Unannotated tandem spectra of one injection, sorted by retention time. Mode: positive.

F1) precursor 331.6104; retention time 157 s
ms2 <- data.frame(MZ = c(98.9758, 158.9975, 163.0787, 177.0069, 193.0418, 211.0910, 230.0686, 249.1105, 276.9079, 303.0404, 311.0956, 312.9304, 320.1024, 329.1081),
  abundance = c(30.4, 12.9, 13.8, 17.3, 15.4, 12.0, 12.2, 29.8, 11.9, 14.9, 17.1, 24.4, 100.0, 66.6))

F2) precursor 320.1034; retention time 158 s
ms2 <- data.frame(MZ = c(98.9746, 112.9947, 158.9966, 167.0705, 242.9408, 249.1133, 253.0381, 271.0496, 281.2140, 293.0855, 308.9025, 311.0826, 315.1279, 320.1027),
  abundance = c(15.6, 10.9, 11.2, 30.3, 11.3, 28.7, 15.6, 12.7, 9.6, 9.9, 9.4, 10.7, 9.6, 100.0))

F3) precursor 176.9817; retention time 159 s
ms2 <- data.frame(MZ = c(82.9839, 88.9302, 126.0374, 136.9893, 138.9627, 140.9544, 143.0002, 149.0696, 149.0944, 158.0009, 158.9645, 165.0811, 167.0643, 176.9805),
  abundance = c(10.1, 10.8, 11.5, 11.1, 13.2, 11.4, 13.3, 13.5, 12.9, 10.7, 17.2, 16.4, 10.5, 100.0))

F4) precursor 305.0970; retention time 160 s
ms2 <- data.frame(MZ = c(98.9704, 107.0488, 139.0394, 181.0491, 182.0538, 208.0997, 219.0831, 272.0119, 286.9406, 292.0649, 294.1224, 303.0825, 303.1292, 305.0994),
  abundance = c(33.8, 75.3, 32.8, 56.9, 52.5, 38.1, 34.4, 37.2, 37.2, 34.4, 33.4, 39.7, 49.4, 100.0))

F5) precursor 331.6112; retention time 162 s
ms2 <- data.frame(MZ = c(98.9751, 116.9848, 167.0704, 181.0524, 181.0837, 187.0765, 189.0069, 219.1011, 249.1098, 271.0434, 294.9178, 312.9257, 320.1017, 329.1052),
  abundance = c(30.1, 11.2, 49.4, 9.6, 14.5, 12.4, 12.7, 24.0, 14.0, 8.9, 10.4, 21.6, 100.0, 41.2))

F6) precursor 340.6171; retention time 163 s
ms2 <- data.frame(MZ = c(161.0651, 167.0712, 177.0083, 187.0809, 221.0842, 221.1184, 241.0908, 249.1134, 271.0401, 284.8722, 295.1571, 320.0985, 325.0823, 329.1086),
  abundance = c(14.7, 25.5, 16.3, 24.2, 13.9, 16.0, 14.5, 64.7, 19.6, 13.6, 16.2, 100.0, 14.0, 77.9))

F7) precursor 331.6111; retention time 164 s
ms2 <- data.frame(MZ = c(98.9754, 158.9970, 159.0816, 167.0680, 177.0097, 219.1028, 249.1138, 250.1149, 271.0468, 311.0928, 320.1021, 321.1064, 322.0974, 329.1044),
  abundance = c(27.9, 17.0, 7.9, 34.0, 17.6, 10.2, 38.7, 10.6, 8.5, 8.5, 100.0, 10.7, 9.4, 43.1))

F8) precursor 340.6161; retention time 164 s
ms2 <- data.frame(MZ = c(98.9753, 158.9966, 167.0705, 174.0646, 177.0046, 181.0503, 217.0831, 219.1056, 249.1111, 311.0896, 320.1051, 321.1165, 329.1063, 330.1093),
  abundance = c(14.2, 10.9, 26.1, 8.5, 9.5, 8.7, 10.7, 16.0, 39.6, 9.7, 73.0, 11.2, 100.0, 16.0))

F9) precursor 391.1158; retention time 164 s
ms2 <- data.frame(MZ = c(174.0724, 219.1006, 249.1131, 253.0303, 293.8968, 298.8355, 305.0988, 310.9220, 316.8513, 320.0988, 329.1078, 388.8999, 389.1245, 391.1162),
  abundance = c(48.9, 70.6, 45.2, 44.1, 76.5, 44.1, 64.4, 60.3, 59.9, 83.4, 83.8, 47.1, 51.1, 100.0))

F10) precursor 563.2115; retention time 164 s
ms2 <- data.frame(MZ = c(221.0378, 291.1866, 301.0426, 305.0197, 305.1194, 315.1347, 320.1020, 365.0825, 401.1531, 448.6935, 467.1555, 499.1926, 561.1678, 563.2061),
  abundance = c(19.4, 13.6, 17.0, 16.8, 14.3, 13.6, 17.9, 19.0, 14.5, 16.3, 19.2, 14.0, 43.8, 100.0))

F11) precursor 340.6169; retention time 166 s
ms2 <- data.frame(MZ = c(167.0673, 175.0741, 181.0467, 181.0725, 234.0719, 253.1373, 275.0278, 284.8641, 289.8462, 294.9048, 319.0776, 320.1105, 330.8877, 338.9165),
  abundance = c(49.3, 75.3, 88.8, 54.6, 66.2, 58.9, 51.7, 48.8, 50.7, 54.1, 100.0, 83.6, 61.8, 75.8))

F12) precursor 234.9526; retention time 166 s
ms2 <- data.frame(MZ = c(90.9482, 109.0654, 111.0770, 184.0939, 191.0718, 198.9301, 202.9540, 207.0504, 211.9573, 211.9890, 215.0773, 216.9376, 218.9516, 234.9512),
  abundance = c(9.1, 14.1, 13.4, 15.1, 9.1, 42.6, 12.6, 9.1, 11.3, 9.0, 14.6, 19.6, 15.7, 100.0))

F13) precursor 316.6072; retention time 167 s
ms2 <- data.frame(MZ = c(146.9976, 177.0111, 205.0797, 225.0053, 249.1135, 253.0389, 260.8936, 265.0392, 267.0661, 279.1390, 284.0558, 285.0617, 305.0967, 314.1071),
  abundance = c(62.2, 59.6, 48.5, 49.3, 100.0, 54.4, 55.9, 54.1, 51.1, 58.2, 89.6, 45.6, 76.3, 84.1))

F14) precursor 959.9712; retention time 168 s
ms2 <- data.frame(MZ = c(303.0378, 431.8601, 450.0271, 574.7561, 641.2645, 720.2537, 771.0053, 774.7237, 787.5078, 845.2916, 880.6735, 936.2127, 946.7998, 959.9623),
  abundance = c(20.8, 25.8, 23.1, 21.1, 23.3, 27.8, 22.8, 28.3, 25.6, 33.1, 27.5, 27.2, 23.1, 100.0))

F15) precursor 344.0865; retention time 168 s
ms2 <- data.frame(MZ = c(181.0494, 182.0555, 193.0230, 193.0485, 217.0374, 235.0032, 242.0726, 249.1140, 269.0620, 270.0113, 305.0998, 312.0828, 317.1288, 329.1371),
  abundance = c(100.0, 36.0, 21.1, 19.5, 22.4, 22.1, 19.6, 38.3, 17.7, 18.0, 50.8, 19.6, 21.4, 24.0))

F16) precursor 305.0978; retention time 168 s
ms2 <- data.frame(MZ = c(179.0194, 187.0803, 189.0171, 195.0119, 237.0361, 237.0947, 249.1079, 266.0785, 267.0852, 276.1143, 278.0884, 286.9263, 303.1540, 305.0966),
  abundance = c(35.7, 100.0, 36.4, 37.4, 45.4, 55.3, 46.7, 73.2, 41.7, 35.7, 37.1, 62.6, 37.1, 61.9))

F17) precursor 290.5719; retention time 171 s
ms2 <- data.frame(MZ = c(181.0533, 182.0605, 194.9202, 219.0212, 220.0235, 238.0363, 256.0406, 261.0621, 263.0597, 273.0724, 278.0108, 279.0666, 280.0703, 286.0695),
  abundance = c(100.0, 8.2, 7.7, 7.3, 9.1, 7.7, 13.4, 7.9, 10.6, 7.5, 8.5, 22.6, 7.9, 12.1))

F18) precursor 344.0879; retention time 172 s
ms2 <- data.frame(MZ = c(181.0497, 182.0558, 189.0085, 193.0500, 199.0611, 200.0712, 241.0797, 249.1133, 257.0854, 271.0450, 283.0522, 305.0946, 314.1017, 325.0945),
  abundance = c(100.0, 19.6, 12.0, 10.8, 17.6, 10.0, 10.2, 31.3, 11.7, 10.7, 11.4, 30.4, 30.9, 16.1))

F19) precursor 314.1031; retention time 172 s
ms2 <- data.frame(MZ = c(98.9749, 167.0720, 181.0486, 189.0696, 249.1125, 250.1097, 281.0843, 283.0496, 294.9174, 296.0946, 296.9057, 305.0956, 312.0826, 314.1025),
  abundance = c(18.0, 20.5, 15.8, 15.7, 63.8, 15.0, 20.3, 16.1, 50.6, 22.8, 16.4, 75.2, 15.1, 100.0))

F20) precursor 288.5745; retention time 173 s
ms2 <- data.frame(MZ = c(137.0570, 181.0505, 181.0828, 182.0506, 193.0228, 219.0157, 232.9992, 237.0283, 253.1456, 261.0266, 270.0588, 275.9732, 279.0622, 286.0689),
  abundance = c(10.1, 100.0, 5.1, 6.3, 7.3, 11.1, 4.8, 19.8, 5.0, 5.5, 7.7, 5.5, 6.6, 15.8))

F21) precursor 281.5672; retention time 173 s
ms2 <- data.frame(MZ = c(123.0428, 167.0707, 177.0061, 181.0494, 182.0534, 201.0075, 207.0992, 211.9584, 229.0000, 237.0278, 251.1261, 255.0387, 270.0600, 279.0706),
  abundance = c(5.5, 4.5, 4.9, 100.0, 10.4, 12.7, 4.7, 4.1, 6.5, 28.4, 7.0, 7.2, 11.6, 7.5))

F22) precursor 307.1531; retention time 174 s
ms2 <- data.frame(MZ = c(98.9747, 167.0652, 181.0519, 219.0173, 249.1127, 258.0873, 271.0518, 279.1260, 287.0816, 289.1422, 292.7402, 298.1214, 305.1558, 307.1521),
  abundance = c(4.6, 5.7, 29.3, 9.9, 7.0, 4.8, 8.7, 5.1, 4.6, 13.1, 5.2, 4.7, 16.0, 100.0))

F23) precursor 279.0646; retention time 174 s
ms2 <- data.frame(MZ = c(105.0303, 167.0699, 181.0491, 182.0209, 185.9060, 191.0498, 219.0251, 221.9241, 237.0344, 263.0844, 267.0882, 270.0570, 277.0960, 277.1406),
  abundance = c(7.4, 6.4, 100.0, 7.0, 6.1, 6.1, 10.2, 7.7, 15.1, 7.6, 13.5, 12.0, 9.5, 12.3))

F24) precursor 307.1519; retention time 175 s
ms2 <- data.frame(MZ = c(169.1059, 181.0511, 182.0511, 235.9905, 256.0452, 258.0815, 259.0827, 279.0538, 291.1254, 299.9034, 305.0824, 305.1355, 305.1565, 307.1506),
  abundance = c(5.2, 19.8, 5.2, 6.5, 4.8, 5.2, 4.7, 4.6, 5.4, 5.1, 5.0, 13.1, 14.1, 100.0))

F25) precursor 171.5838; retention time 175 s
ms2 <- data.frame(MZ = c(99.0792, 124.0521, 124.9713, 128.0866, 130.0499, 133.0593, 133.9794, 136.9396, 142.9838, 151.0662, 160.0728, 163.9592, 167.0397, 169.0062),
  abundance = c(21.6, 19.9, 26.4, 15.9, 17.6, 23.8, 26.2, 16.2, 51.1, 19.3, 100.0, 32.3, 16.7, 17.6))

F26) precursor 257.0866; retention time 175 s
ms2 <- data.frame(MZ = c(109.0672, 160.0770, 189.0798, 191.0541, 193.0811, 194.0565, 215.0792, 223.9273, 226.0864, 231.1097, 234.9492, 249.0801, 252.9610, 257.0887),
  abundance = c(91.8, 64.2, 63.5, 62.3, 61.6, 71.0, 100.0, 60.4, 57.2, 72.9, 78.6, 84.3, 57.2, 56.6))

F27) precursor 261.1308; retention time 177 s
ms2 <- data.frame(MZ = c(97.0246, 102.0635, 116.0190, 150.9711, 165.1309, 209.1548, 219.9438, 226.0256, 227.1635, 233.8706, 234.9565, 243.9512, 248.0653, 261.1296),
  abundance = c(4.9, 6.6, 6.2, 6.0, 6.8, 14.3, 5.3, 6.1, 15.3, 5.2, 5.0, 4.9, 6.0, 100.0))

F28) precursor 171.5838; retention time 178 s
ms2 <- data.frame(MZ = c(96.9959, 109.1012, 124.0523, 124.9773, 127.0729, 127.1025, 133.0577, 142.0620, 142.9829, 145.9529, 151.0696, 151.1082, 160.0746, 163.9599),
  abundance = c(10.1, 10.8, 10.6, 9.5, 9.4, 8.0, 18.9, 27.9, 21.9, 12.2, 97.3, 9.9, 100.0, 10.8))

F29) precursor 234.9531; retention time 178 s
ms2 <- data.frame(MZ = c(95.0829, 124.9948, 151.0660, 163.0226, 174.0760, 192.0822, 198.9263, 199.9301, 216.9545, 216.9913, 219.0980, 225.0598, 227.0489, 234.9500),
  abundance = c(11.1, 7.8, 17.5, 7.2, 13.1, 13.6, 18.9, 10.6, 9.2, 8.9, 20.3, 7.6, 14.9, 100.0))

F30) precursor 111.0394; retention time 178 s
ms2 <- data.frame(MZ = c(79.0174, 88.0237, 89.0256, 91.0275, 94.0328, 97.0272, 100.0356, 109.0363),
  abundance = c(36.1, 100.0, 20.2, 20.8, 17.7, 58.3, 23.4, 15.7))

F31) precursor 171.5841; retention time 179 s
ms2 <- data.frame(MZ = c(113.9670, 115.0029, 124.9718, 133.0583, 133.9608, 142.0638, 142.9823, 150.0462, 151.0702, 152.9513, 160.0745, 163.0784, 167.0247, 167.0434),
  abundance = c(11.5, 10.1, 14.3, 21.0, 13.8, 32.3, 20.0, 11.5, 98.3, 20.3, 100.0, 9.6, 12.1, 14.7))

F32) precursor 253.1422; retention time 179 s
ms2 <- data.frame(MZ = c(198.9307, 199.9283, 200.0546, 203.0916, 216.9408, 217.9389, 231.0933, 232.0974, 234.9514, 235.0932, 235.9550, 236.9462, 242.0825, 253.1414),
  abundance = c(11.2, 3.2, 1.3, 1.4, 6.3, 1.5, 1.6, 1.4, 52.9, 2.4, 2.6, 4.0, 2.5, 100.0))

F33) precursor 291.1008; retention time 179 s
ms2 <- data.frame(MZ = c(137.0609, 160.9857, 187.0622, 187.0778, 192.0589, 230.0858, 247.0843, 248.9417, 250.9454, 272.1039, 273.0882, 282.0923, 283.1242, 284.0746),
  abundance = c(30.6, 27.1, 39.3, 35.5, 27.1, 32.3, 29.0, 32.5, 30.1, 30.6, 26.9, 100.0, 28.5, 26.9))

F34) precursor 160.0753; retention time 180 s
ms2 <- data.frame(MZ = c(97.9691, 100.9306, 101.0985, 123.0863, 131.9734, 141.9624, 142.0652, 143.1060, 143.9940, 147.8769, 149.9798, 151.0651, 151.0798, 151.1109),
  abundance = c(64.9, 33.4, 34.8, 39.8, 48.8, 100.0, 33.4, 37.8, 53.9, 32.4, 37.1, 31.1, 48.8, 37.8))

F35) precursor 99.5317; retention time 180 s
ms2 <- data.frame(MZ = c(79.0013, 79.0157, 87.0036, 88.0221, 91.0270, 97.0080, 97.0291),
  abundance = c(25.4, 21.5, 20.8, 76.3, 29.0, 22.3, 100.0))

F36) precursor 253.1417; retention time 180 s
ms2 <- data.frame(MZ = c(190.0691, 198.9294, 216.9417, 217.0923, 234.9511, 235.0826, 235.9188, 235.9525, 236.9510, 253.1405),
  abundance = c(1.5, 12.0, 7.7, 1.6, 66.6, 1.4, 2.1, 5.5, 2.3, 100.0))

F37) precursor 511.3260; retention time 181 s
ms2 <- data.frame(MZ = c(181.0489, 207.0642, 241.0378, 249.1125, 267.1577, 268.1588, 319.1107, 319.9371, 403.3663, 446.1176, 498.4938, 507.4949, 508.0103, 509.6608),
  abundance = c(18.4, 4.1, 3.6, 3.7, 100.0, 14.0, 4.8, 3.4, 3.4, 3.6, 4.0, 22.6, 5.5, 3.4))

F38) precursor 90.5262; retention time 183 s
ms2 <- data.frame(MZ = c(79.0163, 79.0454),
  abundance = c(100.0, 11.5))

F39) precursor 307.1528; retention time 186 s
ms2 <- data.frame(MZ = c(130.0576, 193.1572, 206.0636, 215.0826, 221.0560, 233.1552, 235.0801, 251.8503, 263.0751, 267.0154, 291.1032, 305.0947, 305.1656, 307.1513),
  abundance = c(1.6, 1.4, 1.5, 1.5, 1.7, 1.5, 1.4, 1.6, 2.6, 1.7, 2.5, 3.0, 3.6, 100.0))

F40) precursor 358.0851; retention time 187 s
ms2 <- data.frame(MZ = c(97.0250, 128.0249, 161.0626, 181.0485, 209.0482, 227.0627, 237.0247, 295.0840, 300.8616, 309.9041, 310.0871, 311.0915, 319.0612, 319.0969),
  abundance = c(39.1, 40.9, 40.9, 34.8, 35.3, 32.7, 33.5, 31.7, 34.5, 33.3, 100.0, 46.8, 36.1, 44.5))

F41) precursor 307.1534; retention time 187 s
ms2 <- data.frame(MZ = c(137.1030, 143.0195, 181.0504, 229.0838, 232.0551, 245.0690, 263.0833, 270.2008, 279.0710, 289.1397, 290.8961, 291.1538, 305.1490, 307.1514),
  abundance = c(0.8, 0.9, 0.9, 0.9, 0.8, 1.4, 1.6, 0.8, 0.9, 1.5, 1.1, 0.9, 5.3, 100.0))

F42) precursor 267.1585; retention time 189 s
ms2 <- data.frame(MZ = c(99.0433, 108.0546, 137.0616, 149.0936, 203.0770, 209.1156, 209.1344, 245.1030, 249.0731, 249.1237, 249.1525, 250.1518, 265.1443, 267.1575),
  abundance = c(6.3, 5.9, 4.3, 3.3, 4.6, 4.8, 3.5, 3.3, 4.1, 7.8, 9.6, 3.9, 3.3, 100.0))

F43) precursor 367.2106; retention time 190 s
ms2 <- data.frame(MZ = c(193.0827, 193.9510, 251.1252, 267.1232, 307.1520, 309.1706, 346.8657, 349.2014, 351.1172, 353.0921, 358.1046, 365.1364, 365.1924, 367.2074),
  abundance = c(6.7, 7.6, 4.6, 4.9, 4.6, 15.7, 4.8, 5.4, 6.2, 4.5, 5.1, 11.2, 52.8, 100.0))

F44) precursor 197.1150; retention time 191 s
ms2 <- data.frame(MZ = c(108.9558, 140.0484, 142.9559, 155.0366, 159.9721, 165.0672, 169.0432, 175.0651, 178.9731, 181.1255, 186.0666, 187.0389, 194.0676, 197.1142),
  abundance = c(6.3, 7.2, 6.8, 5.2, 5.6, 6.8, 7.7, 5.6, 9.5, 9.5, 6.8, 7.7, 5.6, 100.0))

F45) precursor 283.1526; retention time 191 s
ms2 <- data.frame(MZ = c(151.0377, 152.0491, 161.0647, 178.8934, 181.0527, 213.1149, 214.0571, 221.0725, 231.0672, 246.1064, 251.9080, 269.9126, 281.1365, 283.1519),
  abundance = c(16.7, 16.3, 14.2, 15.6, 40.7, 15.8, 18.5, 13.7, 16.9, 16.0, 13.7, 20.4, 34.4, 100.0))

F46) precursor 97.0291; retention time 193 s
ms2 <- data.frame(MZ = c(87.0034),
  abundance = c(100.0))

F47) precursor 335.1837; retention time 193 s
ms2 <- data.frame(MZ = c(178.0905, 183.1189, 187.0285, 221.0954, 225.0573, 247.0154, 267.0731, 276.9090, 278.9019, 298.8929, 303.9526, 306.9048, 333.1664, 335.1839),
  abundance = c(3.8, 3.6, 3.4, 3.5, 3.5, 5.6, 3.0, 5.2, 3.2, 3.3, 3.1, 3.2, 4.0, 100.0))

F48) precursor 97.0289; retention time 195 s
ms2 <- data.frame(MZ = c(79.0045),
  abundance = c(100.0))

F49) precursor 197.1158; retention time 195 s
ms2 <- data.frame(MZ = c(109.0985, 119.0875, 137.0967, 138.9602, 145.9548, 147.0761, 166.0553, 170.9606, 174.9837, 175.9561, 177.9884, 178.9702, 181.0508, 197.1137),
  abundance = c(12.5, 14.1, 10.4, 12.5, 15.8, 21.6, 14.4, 11.9, 13.0, 14.8, 17.8, 11.5, 12.0, 100.0))

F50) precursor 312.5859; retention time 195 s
ms2 <- data.frame(MZ = c(153.0561, 181.0505, 182.0515, 201.0031, 215.0217, 219.0162, 237.0293, 283.0563, 285.0608, 286.0698, 294.9157, 295.0496, 298.0326, 301.0758),
  abundance = c(3.7, 100.0, 12.9, 7.4, 11.6, 5.4, 5.5, 4.2, 7.0, 4.5, 5.2, 9.1, 7.6, 39.3))

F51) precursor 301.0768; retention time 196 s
ms2 <- data.frame(MZ = c(181.0505, 182.0527, 233.0765, 237.0277, 254.1167, 269.0770, 273.0258, 277.0559, 286.0753, 291.0361, 292.0691, 295.0517, 298.0452, 301.0755),
  abundance = c(100.0, 7.8, 3.0, 2.9, 2.9, 2.8, 3.3, 3.8, 2.8, 3.6, 4.9, 2.8, 4.3, 48.6))

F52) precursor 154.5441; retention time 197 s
ms2 <- data.frame(MZ = c(84.9602, 105.0337, 106.9456, 113.9686, 119.0020, 131.9784, 133.0558, 133.9807, 134.0306, 137.0105, 143.0375, 145.0178, 152.0412),
  abundance = c(6.2, 100.0, 2.7, 8.0, 10.3, 7.3, 14.2, 2.3, 3.1, 7.1, 3.7, 37.1, 11.9))

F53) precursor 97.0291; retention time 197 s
ms2 <- data.frame(MZ = c(78.9960, 79.0502, 84.8340),
  abundance = c(100.0, 17.2, 13.4))

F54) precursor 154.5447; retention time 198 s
ms2 <- data.frame(MZ = c(105.0341, 106.0403, 108.9884, 119.9571, 131.9758, 131.9933, 133.9797, 139.0100, 142.9844, 143.9866, 152.0029, 152.0480),
  abundance = c(100.0, 8.7, 10.1, 10.9, 19.4, 10.6, 16.8, 10.7, 16.2, 13.5, 11.7, 7.9))

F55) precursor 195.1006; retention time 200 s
ms2 <- data.frame(MZ = c(97.9931, 113.0013, 133.0918, 140.9597, 158.9675, 159.0190, 163.0176, 176.9488, 176.9783, 177.0909, 177.1136, 188.9815, 195.0998),
  abundance = c(10.0, 14.9, 10.1, 14.7, 26.5, 10.4, 11.3, 11.9, 81.9, 7.0, 12.1, 19.3, 100.0))

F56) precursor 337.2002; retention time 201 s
ms2 <- data.frame(MZ = c(175.0615, 181.0501, 194.1217, 237.0277, 264.8751, 279.0355, 279.1595, 313.0963, 319.8744, 326.1016, 327.1057, 335.1189, 335.1796, 337.1985),
  abundance = c(7.1, 10.6, 7.3, 16.0, 6.8, 6.8, 7.5, 7.2, 8.9, 8.4, 7.3, 6.6, 46.7, 100.0))

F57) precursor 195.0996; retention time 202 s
ms2 <- data.frame(MZ = c(105.0359, 112.0159, 140.9643, 152.0779, 153.0239, 156.9755, 158.9688, 161.0091, 172.9988, 176.0780, 176.9829, 177.0296, 178.9817, 195.1008),
  abundance = c(14.7, 13.5, 13.4, 15.2, 18.1, 12.6, 11.9, 14.0, 12.8, 29.3, 100.0, 15.2, 20.1, 88.3))

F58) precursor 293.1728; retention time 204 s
ms2 <- data.frame(MZ = c(109.0628, 152.0530, 167.1461, 175.1518, 184.0718, 199.0608, 205.0579, 216.0202, 221.0917, 222.0436, 230.9250, 264.1284, 291.1592, 293.1720),
  abundance = c(9.2, 7.5, 8.7, 8.8, 7.9, 10.6, 7.5, 11.4, 8.0, 8.1, 8.1, 7.9, 14.4, 100.0))

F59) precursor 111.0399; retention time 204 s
ms2 <- data.frame(MZ = c(79.0205, 86.0204, 88.0234, 90.8741, 92.9853, 97.0287, 99.0108, 100.0655),
  abundance = c(35.4, 26.3, 52.1, 4.7, 26.9, 100.0, 41.3, 8.3))

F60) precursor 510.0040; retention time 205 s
ms2 <- data.frame(MZ = c(151.0470, 179.0671, 197.0184, 256.9738, 297.1443, 327.1553, 337.1069, 433.9543, 498.4971, 498.9846, 507.1780, 507.2589, 507.4986, 508.5032),
  abundance = c(16.5, 19.4, 19.7, 16.0, 15.2, 14.4, 14.4, 15.1, 100.0, 18.9, 16.6, 28.7, 69.4, 16.3))

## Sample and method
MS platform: maXis
Method: C18 reverse phase, ESI positive, maXis
Run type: blank
Dataset: Shiseido skin samples
